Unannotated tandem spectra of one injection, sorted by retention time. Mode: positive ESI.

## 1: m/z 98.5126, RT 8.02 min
[77.0071: 11, 79.0172: 31, 85.0218: 31, 87.0051: 100, 87.0361: 11, 88.0058: 16, 88.0253: 24, 90.9485: 6, 96.0105: 94, 96.0768: 14, 97.0126: 12]

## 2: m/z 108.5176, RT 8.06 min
[77.0020: 15, 77.9974: 14, 86.0076: 73, 87.0047: 48, 88.0076: 10, 88.0227: 15, 90.9016: 14, 94.0768: 14, 95.0124: 14, 95.0278: 8, 96.0096: 100, 96.9970: 13, 97.0267: 7, 98.0109: 14, 104.0340: 5]

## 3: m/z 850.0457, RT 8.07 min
[185.0805: 7, 212.1367: 5, 212.9164: 5, 280.8547: 7, 299.9282: 10, 344.7653: 5, 356.9345: 6, 381.0344: 5, 404.8405: 5, 452.9659: 5, 505.5447: 6, 656.0057: 6, 807.9221: 5, 807.9960: 100, 809.0194: 21, 809.9971: 6, 816.0494: 6, 850.0389: 19]

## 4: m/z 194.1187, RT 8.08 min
[80.9423: 11, 94.0362: 20, 95.0487: 15, 108.9953: 17, 117.0774: 16, 132.9284: 9, 135.0073: 8, 153.9608: 11, 159.0055: 13, 167.0668: 14, 169.9521: 15, 171.9458: 10, 172.9411: 12, 175.9822: 7, 176.9728: 13, 182.0793: 11, 194.1195: 100]

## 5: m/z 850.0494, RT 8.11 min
[136.0112: 4, 164.9649: 4, 184.0735: 4, 214.0506: 4, 245.9361: 7, 250.9159: 4, 409.9284: 4, 421.8202: 3, 431.9490: 6, 519.4023: 4, 655.9830: 4, 675.9753: 9, 804.8655: 4, 808.0023: 100, 808.1390: 4, 809.0001: 22, 809.9980: 4, 850.0593: 12]

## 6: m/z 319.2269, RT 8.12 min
[116.9875: 15, 150.9933: 14, 156.9819: 12, 185.0401: 19, 191.0706: 17, 193.9807: 17, 215.0288: 19, 227.0691: 20, 252.0484: 16, 255.0628: 16, 259.1990: 16, 273.2263: 14, 276.9927: 12, 285.0799: 18, 306.2206: 17, 316.8364: 14, 317.2095: 15, 319.2227: 100]

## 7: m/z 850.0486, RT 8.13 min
[106.9628: 7, 209.0182: 7, 212.9171: 7, 227.9277: 7, 245.9322: 7, 298.9124: 7, 356.2329: 8, 369.2019: 9, 393.1868: 7, 447.7391: 12, 473.0509: 7, 675.9873: 7, 681.9849: 8, 792.4274: 12, 808.0017: 100, 808.5477: 8, 809.0105: 29, 850.0475: 30]

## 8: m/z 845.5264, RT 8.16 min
[133.0009: 15, 195.9619: 16, 207.9559: 14, 233.9818: 27, 236.9747: 15, 245.9413: 29, 318.0004: 15, 333.1724: 14, 359.9498: 15, 373.9786: 17, 411.1462: 17, 510.4191: 18, 543.8697: 15, 566.0335: 15, 734.4242: 14, 765.4496: 16, 808.0084: 100, 820.4193: 14]

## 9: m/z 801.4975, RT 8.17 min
[109.0661: 5, 127.0362: 6, 147.0810: 4, 161.0096: 5, 162.9966: 5, 171.1017: 4, 181.1219: 4, 185.0088: 6, 253.1372: 5, 288.9160: 4, 292.1257: 5, 341.2373: 6, 455.1590: 4, 464.8790: 5, 482.4447: 4, 534.0866: 4, 725.5060: 4, 801.4990: 100]

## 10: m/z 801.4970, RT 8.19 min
[81.0277: 7, 170.0658: 9, 209.0143: 9, 224.9878: 11, 341.7806: 8, 357.9594: 9, 367.9868: 10, 369.7024: 9, 393.1267: 8, 427.2251: 8, 483.2733: 9, 485.2985: 8, 488.0646: 10, 599.1560: 8, 720.7615: 9, 721.6136: 10, 780.0878: 8, 801.4938: 100]

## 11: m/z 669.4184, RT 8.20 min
[81.0694: 11, 89.0579: 10, 102.0682: 11, 149.0099: 11, 175.0290: 11, 208.9193: 14, 241.9851: 10, 315.0049: 12, 338.9621: 10, 367.0061: 11, 373.0887: 14, 404.2901: 11, 437.1897: 11, 439.1479: 11, 444.0486: 10, 453.0662: 15, 496.9911: 10, 669.4170: 100]

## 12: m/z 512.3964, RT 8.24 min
[102.0877: 11, 139.1446: 11, 222.0175: 15, 226.1821: 13, 255.2330: 35, 277.1772: 12, 312.2965: 34, 313.2922: 16, 329.1438: 14, 343.0511: 13, 344.9878: 12, 413.0237: 13, 416.2281: 14, 439.0298: 12, 442.1196: 12, 455.1832: 12, 475.3314: 14, 512.3986: 100]

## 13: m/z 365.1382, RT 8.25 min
[86.0978: 13, 151.1329: 10, 165.1308: 9, 189.0750: 14, 235.1403: 12, 238.1281: 12, 246.9965: 10, 247.1263: 14, 270.9068: 17, 316.9876: 13, 318.8837: 10, 319.0632: 17, 324.8944: 12, 325.0670: 16, 330.9506: 19, 334.0023: 12, 352.3686: 14, 365.1354: 100]

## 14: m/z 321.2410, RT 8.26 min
[121.1022: 13, 139.0033: 14, 166.9106: 13, 196.9026: 11, 202.1070: 13, 202.9710: 15, 212.1209: 16, 217.0523: 13, 235.0338: 13, 243.0495: 13, 245.0733: 13, 246.9639: 11, 252.0246: 13, 257.1389: 15, 259.0997: 17, 294.8837: 22, 319.2278: 26, 321.2399: 100]

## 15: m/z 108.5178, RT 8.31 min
[82.9951: 17, 86.0044: 18, 87.0052: 100, 90.9029: 16, 95.0160: 19, 96.0111: 38, 97.0155: 16, 98.0158: 31, 99.0142: 16, 105.0169: 44, 105.0391: 22, 106.0860: 5]

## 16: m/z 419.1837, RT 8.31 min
[104.1073: 4, 143.0071: 4, 161.0965: 3, 175.0237: 4, 191.0686: 4, 200.9070: 4, 217.0741: 3, 273.0879: 4, 282.2845: 4, 285.0857: 3, 298.9622: 4, 336.9811: 4, 337.1081: 4, 342.9081: 4, 352.9731: 4, 376.8729: 4, 382.1011: 3, 419.1858: 100]

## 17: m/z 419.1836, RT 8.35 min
[91.0532: 10, 157.0385: 9, 171.0308: 8, 197.9311: 11, 211.0671: 14, 227.0680: 8, 231.0149: 9, 232.8702: 8, 268.0414: 9, 295.2286: 8, 304.9408: 9, 323.0975: 10, 329.2060: 9, 349.2395: 9, 383.2576: 14, 409.0214: 8, 417.1922: 9, 419.1823: 100]

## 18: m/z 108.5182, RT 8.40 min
[86.0059: 13, 87.0035: 44, 89.9064: 10, 90.9047: 9, 95.0128: 10, 96.0100: 100, 96.0346: 19, 97.0098: 11, 98.0144: 29, 98.9469: 9, 105.0157: 28]

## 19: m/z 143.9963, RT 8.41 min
[84.9584: 100, 101.0687: 9, 104.0427: 11, 116.9967: 11, 121.0318: 17, 121.9656: 6, 122.0235: 20, 143.9939: 11]

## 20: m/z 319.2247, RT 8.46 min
[82.9480: 7, 99.9797: 8, 134.9455: 10, 163.0637: 9, 168.8575: 7, 195.1035: 8, 203.0247: 7, 204.9993: 8, 263.1047: 9, 265.8876: 8, 278.1775: 14, 279.1015: 8, 279.1598: 8, 283.0102: 8, 294.1740: 11, 317.1141: 11, 317.2033: 12, 319.2276: 100]

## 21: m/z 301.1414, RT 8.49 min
[114.0691: 8, 114.9481: 7, 138.0467: 8, 150.9529: 7, 151.9401: 8, 162.9742: 7, 171.1384: 7, 172.9905: 10, 191.0770: 8, 206.2010: 7, 239.1991: 7, 241.1521: 9, 258.1497: 7, 267.9770: 9, 272.0500: 9, 274.2202: 7, 284.9277: 8, 301.1431: 100]

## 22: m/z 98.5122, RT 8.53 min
[77.9979: 12, 78.9984: 26, 87.0056: 100, 87.0604: 10, 88.0035: 19, 88.0264: 15, 96.0111: 18, 97.0098: 72]

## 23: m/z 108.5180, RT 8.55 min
[76.0572: 12, 79.0206: 9, 87.0043: 21, 89.0093: 12, 90.9488: 10, 94.0296: 11, 95.0315: 16, 96.0097: 100, 97.9303: 15, 99.0122: 12, 104.0200: 15]

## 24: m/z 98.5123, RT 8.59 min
[87.0050: 100, 88.0022: 12, 96.0079: 28, 96.0671: 4, 97.0104: 54]

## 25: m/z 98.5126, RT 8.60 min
[77.9989: 23, 79.0006: 15, 79.9967: 19, 81.9600: 12, 87.0028: 34, 88.0305: 18, 96.0093: 100, 97.0108: 34]

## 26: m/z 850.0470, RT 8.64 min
[125.1355: 9, 196.0809: 11, 246.9345: 11, 248.9161: 10, 274.1526: 12, 283.1032: 10, 401.8951: 9, 441.9316: 10, 451.9590: 14, 546.0918: 9, 607.9780: 10, 611.1992: 9, 674.9964: 9, 675.9922: 16, 744.4172: 11, 807.9957: 100, 808.9894: 19, 844.6674: 10]

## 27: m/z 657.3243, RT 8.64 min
[93.0540: 14, 111.0854: 17, 160.0470: 14, 168.1124: 18, 188.0090: 15, 241.0362: 16, 290.9397: 16, 329.1755: 22, 339.1074: 17, 373.1997: 27, 377.9484: 16, 404.1821: 19, 511.2663: 16, 520.9938: 17, 552.9824: 14, 572.6929: 14, 635.0636: 16, 657.3213: 100]

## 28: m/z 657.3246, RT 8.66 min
[125.0843: 4, 178.1357: 4, 185.0739: 4, 222.8015: 4, 248.1008: 4, 271.1618: 4, 284.0005: 4, 286.1511: 12, 329.1793: 5, 329.2010: 4, 373.1946: 12, 446.2269: 8, 473.6690: 4, 488.9668: 4, 514.7999: 4, 583.2475: 5, 654.4099: 4, 657.3261: 100]

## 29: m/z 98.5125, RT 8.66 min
[77.9985: 40, 82.9987: 22, 87.0057: 100, 88.0029: 83, 88.0214: 38, 89.0093: 41, 93.0025: 26, 96.0107: 34]

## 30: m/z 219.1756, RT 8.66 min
[76.9305: 11, 136.9358: 10, 149.0118: 8, 153.9305: 8, 154.0510: 7, 154.9345: 6, 159.0025: 8, 159.0468: 11, 161.9039: 6, 164.1160: 7, 173.0973: 4, 175.1493: 7, 179.0025: 14, 186.9970: 8, 189.8775: 6, 191.9801: 8, 212.9845: 8, 219.1759: 100]

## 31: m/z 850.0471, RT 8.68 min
[208.9666: 5, 216.0310: 5, 227.9037: 5, 295.1520: 5, 299.9256: 8, 319.9275: 5, 320.9241: 6, 328.9734: 6, 330.9636: 6, 382.3511: 6, 419.7083: 7, 584.9888: 5, 598.2458: 5, 675.9797: 8, 695.9922: 6, 807.9998: 100, 809.0178: 11, 850.0515: 12]

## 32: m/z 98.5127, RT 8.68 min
[79.0010: 21, 87.0041: 79, 88.0036: 36, 90.9481: 9, 92.9487: 13, 96.0088: 31, 97.0097: 100]

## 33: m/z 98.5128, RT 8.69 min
[78.9984: 12, 87.0042: 100, 88.0035: 12, 88.0644: 12, 96.0118: 42, 97.0094: 11]

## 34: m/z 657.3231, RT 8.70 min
[109.0991: 22, 111.0821: 19, 163.0341: 19, 220.9249: 19, 246.9291: 18, 273.1184: 20, 282.0690: 28, 286.1435: 19, 299.1102: 25, 318.1469: 17, 406.1419: 19, 411.1321: 26, 548.1794: 17, 578.4789: 20, 594.3593: 28, 594.4254: 20, 655.2982: 22, 657.3240: 100]

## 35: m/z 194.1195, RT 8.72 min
[76.9278: 10, 128.9877: 9, 135.0442: 61, 137.0222: 9, 144.0063: 9, 167.0649: 9, 170.9813: 9, 174.0360: 5, 177.0006: 7, 194.1207: 100]

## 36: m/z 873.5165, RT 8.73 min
[151.0436: 9, 157.9828: 6, 209.0853: 6, 227.0946: 7, 263.9163: 8, 297.9338: 8, 315.1859: 9, 331.1753: 10, 366.8875: 6, 404.9725: 7, 426.9498: 7, 502.4836: 11, 543.2263: 8, 595.2944: 6, 652.1121: 8, 734.0814: 6, 869.5671: 6, 873.5162: 100]

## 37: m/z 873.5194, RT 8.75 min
[104.1074: 5, 189.1133: 5, 247.2609: 5, 314.0342: 5, 331.1398: 5, 359.1477: 4, 407.2592: 4, 426.3083: 5, 527.9422: 4, 530.3029: 4, 549.1133: 4, 598.6730: 5, 626.0187: 4, 749.2028: 5, 801.4463: 4, 869.4462: 4, 869.5569: 6, 873.5210: 100]

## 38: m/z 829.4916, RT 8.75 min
[115.0693: 3, 199.0933: 7, 301.1687: 4, 322.0005: 4, 345.0631: 3, 366.3745: 3, 399.0580: 4, 440.3664: 4, 473.9527: 3, 484.2914: 4, 508.2451: 4, 526.5023: 3, 542.3228: 4, 567.3563: 4, 587.0859: 4, 595.3084: 4, 825.5549: 5, 829.4892: 100]

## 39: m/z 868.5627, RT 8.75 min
[91.0610: 90, 117.9990: 70, 121.0675: 100, 153.0939: 60, 219.0549: 68, 240.0619: 62, 268.2760: 65, 321.0368: 62, 340.9976: 62, 367.1782: 90, 386.9498: 68, 456.9227: 65, 556.2485: 80, 559.6464: 72, 573.1524: 77, 627.2482: 60, 732.0736: 65, 827.5202: 75]

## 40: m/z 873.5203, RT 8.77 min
[175.0942: 8, 178.9660: 7, 188.0681: 8, 196.8773: 11, 213.0418: 10, 260.9887: 14, 309.1746: 8, 322.0369: 8, 349.0836: 9, 351.1845: 10, 403.1816: 7, 478.0368: 7, 522.9822: 8, 533.8958: 7, 542.0811: 7, 733.9833: 7, 869.5792: 14, 873.5189: 100]

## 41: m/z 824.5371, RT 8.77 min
[133.0839: 17, 139.0487: 17, 184.0720: 35, 210.9672: 16, 214.9200: 16, 233.1929: 27, 245.1419: 16, 278.2176: 16, 411.1521: 19, 418.4979: 17, 537.9790: 18, 595.2867: 27, 632.9631: 20, 704.9782: 15, 750.1425: 17, 772.3470: 17, 822.0030: 23, 824.5339: 100]

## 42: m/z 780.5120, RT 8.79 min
[139.0782: 16, 180.9495: 13, 191.1355: 14, 194.9433: 15, 205.1149: 15, 233.1917: 21, 243.1175: 17, 269.1418: 13, 281.9872: 13, 346.9350: 13, 429.9430: 14, 491.2462: 13, 558.9393: 14, 560.7734: 17, 569.6148: 17, 605.5781: 14, 694.0070: 20, 780.5062: 100]

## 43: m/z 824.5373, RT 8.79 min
[119.0468: 43, 147.0842: 48, 184.0741: 48, 233.1853: 48, 257.0569: 47, 277.2219: 46, 328.9493: 48, 342.2082: 45, 450.0414: 38, 451.7996: 39, 463.2276: 38, 472.0238: 41, 519.4821: 41, 579.2928: 51, 595.3027: 60, 623.6956: 40, 668.3035: 40, 824.5402: 100]

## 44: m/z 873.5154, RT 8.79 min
[147.0800: 14, 170.9563: 14, 177.1174: 24, 185.0718: 23, 196.9436: 15, 213.0584: 15, 300.9282: 16, 321.1235: 17, 361.9888: 17, 393.1019: 18, 405.1873: 17, 427.1270: 15, 448.0180: 16, 480.8472: 15, 573.2696: 15, 601.3080: 20, 766.1290: 17, 873.5225: 100]

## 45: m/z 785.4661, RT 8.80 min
[86.0922: 3, 133.0876: 5, 146.0976: 3, 169.0407: 3, 171.0995: 3, 184.0728: 10, 271.1213: 3, 271.1631: 4, 365.0369: 3, 365.9317: 3, 369.9788: 3, 388.2876: 3, 606.9407: 3, 713.3681: 3, 739.4775: 4, 781.5190: 6, 782.5223: 7, 785.4653: 100]

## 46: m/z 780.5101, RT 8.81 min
[117.0584: 17, 163.1121: 16, 184.0780: 18, 258.2242: 15, 278.2175: 16, 317.1510: 27, 335.0721: 17, 345.2125: 14, 358.8769: 14, 447.9859: 14, 477.3080: 18, 535.2688: 21, 693.9933: 73, 694.9951: 38, 736.8211: 14, 776.8588: 19, 778.0774: 20, 780.5042: 100]

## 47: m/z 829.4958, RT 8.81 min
[184.0698: 14, 211.0648: 8, 213.0806: 8, 216.0680: 8, 218.8621: 8, 233.0760: 10, 240.9757: 11, 246.9778: 9, 274.0794: 9, 323.8980: 10, 332.0965: 10, 365.8920: 8, 491.9589: 10, 559.5398: 8, 735.3447: 9, 783.4977: 9, 826.3722: 9, 829.4903: 100]

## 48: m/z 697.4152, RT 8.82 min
[133.0876: 5, 168.0669: 3, 227.0902: 3, 257.1379: 3, 359.2025: 4, 408.2432: 3, 408.2869: 3, 421.1863: 3, 429.7162: 4, 458.0012: 3, 482.0232: 4, 487.4964: 3, 647.9562: 3, 667.5889: 4, 694.4980: 5, 694.9493: 4, 695.4598: 3, 697.4147: 100]

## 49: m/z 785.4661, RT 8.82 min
[89.0568: 4, 125.0083: 4, 133.0845: 4, 157.0410: 3, 177.1162: 4, 184.0744: 13, 203.0934: 3, 271.1537: 8, 321.9860: 4, 337.0270: 4, 347.7986: 4, 447.1123: 4, 559.1307: 4, 662.9990: 4, 777.6557: 3, 781.5148: 5, 782.5180: 8, 785.4705: 100]

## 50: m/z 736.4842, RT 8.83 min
[177.1083: 21, 198.0437: 17, 210.9362: 15, 216.9350: 14, 271.1167: 19, 375.1646: 15, 386.8026: 15, 400.8772: 15, 409.0758: 15, 419.1547: 15, 506.9446: 15, 507.9933: 14, 540.4916: 15, 584.0297: 16, 603.3425: 17, 617.0568: 15, 713.9308: 17, 736.4822: 100]

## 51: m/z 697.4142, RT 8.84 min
[136.9201: 2, 185.0795: 1, 210.1214: 1, 214.0825: 1, 233.1943: 2, 260.0874: 1, 282.9690: 2, 304.8970: 1, 315.1427: 1, 329.0797: 2, 352.1849: 1, 394.7782: 1, 419.1851: 2, 463.2291: 1, 625.3133: 2, 661.0153: 2, 694.4629: 4, 697.4131: 100]

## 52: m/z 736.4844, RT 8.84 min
[89.0601: 20, 126.0664: 11, 129.0515: 11, 139.0742: 14, 177.1205: 11, 192.1105: 15, 228.0218: 13, 233.1922: 16, 271.1190: 12, 274.1947: 11, 368.8710: 12, 384.9402: 13, 452.0011: 13, 461.9635: 11, 471.8667: 15, 559.0386: 14, 620.2528: 13, 736.4819: 100]

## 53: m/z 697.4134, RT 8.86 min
[89.0602: 2, 102.0670: 2, 170.0567: 3, 183.0588: 2, 188.1069: 2, 233.0505: 2, 236.9720: 2, 275.1831: 2, 359.1689: 2, 421.0875: 2, 446.3927: 2, 456.8573: 2, 504.7654: 2, 592.6151: 2, 651.4122: 3, 694.4665: 3, 695.4911: 2, 697.4118: 100]

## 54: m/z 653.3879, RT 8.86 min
[116.0621: 2, 155.0302: 2, 214.0800: 3, 243.0851: 3, 271.1129: 3, 271.1474: 3, 325.9453: 2, 392.0329: 2, 407.3073: 2, 419.1676: 2, 459.1799: 2, 475.2390: 2, 517.6890: 2, 542.3739: 2, 619.1176: 2, 650.4175: 2, 650.4539: 3, 653.3878: 100]

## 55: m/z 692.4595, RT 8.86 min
[120.9940: 8, 131.0696: 9, 147.0809: 14, 165.0887: 7, 175.0827: 8, 212.0012: 7, 233.1910: 25, 252.8670: 9, 277.1852: 9, 277.2206: 11, 278.2251: 10, 289.0062: 8, 309.1725: 13, 359.1663: 18, 391.1093: 11, 604.9103: 7, 626.9777: 8, 692.4561: 100]

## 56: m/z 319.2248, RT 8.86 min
[133.0679: 8, 133.0845: 6, 169.0268: 10, 178.0021: 8, 191.1787: 6, 199.0740: 5, 206.0356: 12, 208.9630: 12, 237.9955: 8, 247.0758: 4, 259.1580: 8, 266.1165: 9, 279.2273: 9, 297.8902: 4, 316.0240: 7, 319.2240: 100]

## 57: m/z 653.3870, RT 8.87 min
[87.0469: 1, 146.0938: 1, 168.9851: 1, 214.1167: 1, 227.0900: 1, 234.1933: 1, 277.1466: 1, 304.8442: 1, 366.9288: 1, 375.1601: 1, 403.1977: 1, 419.1958: 2, 457.0786: 1, 472.1905: 1, 555.6084: 1, 649.4550: 2, 650.4378: 3, 653.3879: 100]

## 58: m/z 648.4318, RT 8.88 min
[111.0827: 6, 139.0370: 6, 147.0802: 10, 170.0503: 5, 191.1018: 6, 215.0966: 7, 271.1069: 6, 271.7662: 6, 277.2162: 10, 278.2296: 11, 287.1477: 6, 347.2568: 6, 403.1850: 6, 434.2354: 7, 448.9996: 6, 516.8507: 7, 572.1126: 8, 648.4345: 100]

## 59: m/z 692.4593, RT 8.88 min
[139.0074: 20, 177.1081: 14, 191.0225: 14, 191.1062: 14, 199.0211: 18, 209.1159: 16, 214.8546: 17, 223.1264: 16, 260.0879: 15, 300.0518: 15, 373.8004: 14, 403.1856: 14, 427.9626: 16, 540.5375: 16, 596.3455: 15, 662.4033: 13, 675.4344: 15, 692.4576: 100]

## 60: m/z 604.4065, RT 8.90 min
[91.0334: 9, 121.0637: 11, 125.0615: 10, 147.0775: 8, 149.1017: 10, 205.0386: 9, 233.1912: 9, 271.1527: 9, 277.2161: 10, 316.3568: 8, 319.2277: 8, 447.2656: 12, 468.0023: 12, 480.1343: 7, 480.9716: 8, 506.0161: 10, 530.4396: 10, 604.4079: 100]

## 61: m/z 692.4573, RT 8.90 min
[83.0121: 29, 165.0949: 31, 183.1012: 27, 193.0856: 31, 251.0416: 33, 275.9612: 29, 351.0266: 35, 384.3213: 35, 411.2027: 29, 416.9071: 29, 484.0393: 30, 491.2543: 40, 497.1716: 27, 551.1288: 31, 590.4832: 32, 596.0789: 32, 669.4684: 33, 692.4578: 100]

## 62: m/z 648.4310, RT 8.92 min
[85.0303: 14, 89.0636: 29, 133.0847: 15, 141.0434: 14, 153.8993: 16, 245.0798: 19, 287.1530: 15, 337.2072: 15, 338.1874: 13, 345.1006: 18, 379.1693: 14, 473.9654: 13, 515.5209: 16, 520.6653: 14, 520.9719: 17, 603.4121: 36, 607.3949: 15, 648.4383: 100]

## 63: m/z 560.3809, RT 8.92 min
[121.0635: 29, 153.0231: 16, 161.0884: 22, 161.1272: 18, 172.9969: 16, 187.0826: 17, 233.1959: 50, 234.2046: 23, 283.9338: 17, 303.1438: 16, 388.3928: 19, 415.0995: 18, 443.2823: 17, 479.1504: 18, 485.1465: 18, 489.5811: 16, 515.3723: 17, 560.3804: 100]

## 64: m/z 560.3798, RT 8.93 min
[89.0595: 24, 99.0431: 14, 122.0683: 12, 133.0870: 21, 136.9275: 13, 160.9691: 12, 184.0690: 12, 190.1630: 12, 203.0309: 17, 205.1182: 16, 259.1055: 12, 281.0189: 16, 315.1792: 19, 323.0132: 15, 442.4911: 15, 498.2314: 13, 515.3512: 26, 560.3821: 100]

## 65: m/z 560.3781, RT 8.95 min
[89.0656: 9, 122.0668: 9, 145.1003: 11, 163.1080: 13, 180.8865: 9, 184.9965: 10, 188.9055: 11, 199.1035: 12, 220.0469: 10, 243.1269: 11, 283.1069: 12, 305.0010: 9, 308.0428: 12, 339.1404: 10, 350.8735: 10, 456.9259: 10, 515.3535: 10, 560.3820: 100]

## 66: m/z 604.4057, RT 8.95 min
[145.0972: 13, 157.0841: 14, 173.1014: 14, 178.1146: 15, 224.1326: 13, 226.9725: 14, 263.1626: 13, 269.0768: 13, 277.2208: 19, 295.9626: 15, 340.1627: 15, 368.2538: 13, 397.0117: 14, 433.4968: 16, 511.2650: 14, 562.0853: 13, 595.5521: 13, 604.4056: 100]

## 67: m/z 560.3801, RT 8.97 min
[89.0610: 20, 121.0648: 23, 155.0355: 16, 157.0376: 14, 205.1023: 18, 272.9556: 14, 276.1553: 14, 277.2184: 20, 281.1296: 14, 313.1212: 15, 321.2463: 16, 406.2905: 15, 408.4452: 19, 443.2591: 14, 515.3785: 19, 515.4443: 20, 558.8298: 15, 560.3824: 100]

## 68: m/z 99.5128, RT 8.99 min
[78.9987: 8, 79.9967: 7, 80.9723: 8, 87.0054: 16, 88.0040: 21, 88.0244: 7, 93.0025: 9, 96.0119: 13, 97.0100: 100, 98.0021: 10]

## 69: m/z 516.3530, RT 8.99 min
[89.0612: 26, 114.9701: 16, 121.0658: 23, 133.0877: 40, 160.1195: 15, 171.0153: 14, 183.9221: 16, 195.9404: 16, 231.0150: 14, 281.9818: 14, 283.0534: 14, 305.0505: 16, 333.1599: 17, 359.2103: 55, 373.9695: 15, 456.2090: 15, 472.3436: 20, 516.3554: 100]

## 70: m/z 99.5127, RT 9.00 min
[87.0058: 52, 88.0033: 85, 89.0018: 42, 94.9462: 47, 96.0091: 100, 97.0120: 53, 97.0258: 63]

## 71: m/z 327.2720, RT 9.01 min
[77.0079: 25, 95.0156: 48, 142.8888: 18, 157.1040: 18, 166.9141: 17, 180.9814: 18, 181.0556: 19, 185.0507: 18, 207.0350: 26, 220.8071: 18, 227.0033: 18, 251.2636: 19, 275.2560: 19, 281.8368: 22, 282.8927: 42, 288.2431: 17, 325.3176: 20, 327.2707: 100]

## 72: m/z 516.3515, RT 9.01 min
[121.1100: 12, 133.0884: 13, 165.0896: 12, 253.9986: 18, 258.8285: 14, 271.1183: 16, 277.2153: 13, 278.1398: 12, 282.9683: 16, 283.1273: 16, 309.1691: 15, 359.2079: 18, 409.8087: 15, 450.0659: 14, 471.3317: 20, 492.5180: 13, 507.0614: 13, 516.3525: 100]

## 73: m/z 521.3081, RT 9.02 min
[113.0680: 4, 160.0600: 5, 191.0583: 4, 191.9030: 3, 208.9309: 5, 230.1014: 4, 261.0680: 3, 270.1039: 4, 280.0938: 5, 291.1627: 4, 333.1490: 4, 341.1559: 3, 396.1038: 5, 410.0236: 3, 420.3301: 4, 500.9769: 4, 518.3848: 10, 521.3094: 100]

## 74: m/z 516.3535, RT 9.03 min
[83.0857: 25, 99.0427: 23, 157.0190: 25, 177.1334: 31, 256.9904: 25, 258.0443: 26, 307.1545: 28, 310.8990: 33, 361.0209: 33, 400.9679: 25, 437.9983: 26, 439.0183: 23, 471.3311: 44, 476.4956: 25, 493.0108: 24, 494.9004: 32, 504.6548: 30, 516.3558: 100]

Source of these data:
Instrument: maXis 4G
Run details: run type: blank
Project: Nobel twin study blood plasma
Repository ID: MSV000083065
